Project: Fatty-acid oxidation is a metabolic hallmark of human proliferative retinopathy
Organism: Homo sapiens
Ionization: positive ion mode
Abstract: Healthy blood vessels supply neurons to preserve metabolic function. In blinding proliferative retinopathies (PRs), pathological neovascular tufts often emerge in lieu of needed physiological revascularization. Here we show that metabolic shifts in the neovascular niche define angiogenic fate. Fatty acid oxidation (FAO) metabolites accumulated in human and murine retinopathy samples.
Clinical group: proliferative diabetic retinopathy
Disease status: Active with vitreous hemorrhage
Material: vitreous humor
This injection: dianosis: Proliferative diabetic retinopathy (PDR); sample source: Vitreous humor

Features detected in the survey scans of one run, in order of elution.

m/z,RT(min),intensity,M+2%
98.060,4.23,1.2e5,-
363.253,4.23,9.6e4,-
246.074,4.24,1.9e5,-
169.060,4.24,1.6e5,-
130.061,4.25,1.3e5,-
144.065,4.25,1.6e6,-
158.081,4.25,7.3e5,-
204.087,4.25,6.2e5,-
303.078,4.25,1.5e5,-
231.170,4.25,1.1e5,-
214.084,4.26,1.8e5,-
245.085,4.26,1.4e5,-
113.034,4.26,1.3e5,-
600.468,4.26,1.1e5,-
200.074,4.27,9.7e4,-
248.076,4.28,1.0e5,-
85.028,4.29,6.3e5,-
280.120,4.29,1.7e5,-
298.097,4.29,1.5e5,-
77.038,4.29,1.1e5,-
206.102,4.29,9.6e4,-
195.113,4.31,1.4e6,-
170.032,4.31,9.9e5,-
217.107,4.31,6.0e5,-
191.017,4.31,4.9e5,-
286.076,4.31,2.5e5,-
214.084,4.31,2.1e5,-
196.126,4.31,1.7e5,-
75.055,4.31,1.6e5,-
271.092,4.31,1.5e5,-
314.091,4.31,1.4e5,-
152.009,4.31,1.3e5,-
279.053,4.31,1.3e5,-
177.112,4.31,9.7e4,-
419.975,4.32,2.4e5,-
126.030,4.32,1.2e5,-
112.050,4.33,1.5e6,-
210.062,4.33,1.5e6,-
286.103,4.33,1.1e6,-
184.046,4.33,1.0e6,-
169.039,4.33,5.1e5,-
171.040,4.33,4.1e5,-
392.067,4.33,3.3e5,-
144.102,4.33,3.2e5,-
401.964,4.33,1.4e5,-
147.011,4.33,1.2e5,-
121.065,4.33,1.1e5,-
168.787,4.33,9.9e4,-
195.113,4.34,1.5e6,-
138.055,4.34,6.6e5,-
185.030,4.34,4.9e5,-
186.076,4.34,3.8e5,-
133.086,4.34,2.4e5,-
167.020,4.34,1.9e5,-
169.286,4.34,1.5e5,-
126.091,4.34,1.1e5,-
224.988,4.35,1.1e5,-
169.032,4.36,4.6e5,-
212.999,4.36,3.2e5,-
534.182,4.36,1.3e5,-
232.064,4.37,4.8e5,-
263.103,4.38,1.8e5,-
205.016,4.38,1.4e5,-
403.009,4.38,1.3e5,-
289.252,4.38,1.2e5,-
214.085,4.38,2.0e5,-
168.066,4.38,1.6e5,-
154.063,4.39,2.0e5,-
218.048,4.39,1.6e5,-
672.526,4.39,1.5e5,-
342.044,4.39,1.0e5,-
120.995,4.39,1.0e5,-
170.970,4.39,1.0e5,-
99.080,4.40,4.6e5,-
104.071,4.40,3.0e5,-
153.069,4.40,2.0e5,-
250.074,4.40,1.3e5,-
77.039,4.40,1.1e5,-
200.143,4.40,9.8e4,-
80.948,4.42,2.9e5,-
162.076,4.42,1.8e5,-
658.510,4.43,1.2e5,-
85.028,4.44,1.5e6,-
127.039,4.44,8.0e5,-
145.049,4.44,7.2e5,-
180.087,4.44,4.6e5,-
97.028,4.44,3.7e5,-
302.071,4.44,1.6e5,-
234.222,4.44,1.4e5,-
74.024,4.44,1.2e5,-
110.521,4.44,1.1e5,-
88.039,4.45,9.2e5,-
99.044,4.45,2.0e5,-
116.034,4.45,3.3e5,-
205.928,4.46,1.4e5,-
220.206,4.46,1.4e5,-
390.139,4.46,1.1e5,-
298.347,4.48,2.2e5,-
203.931,4.48,2.0e5,-
230.048,4.48,1.5e5,-
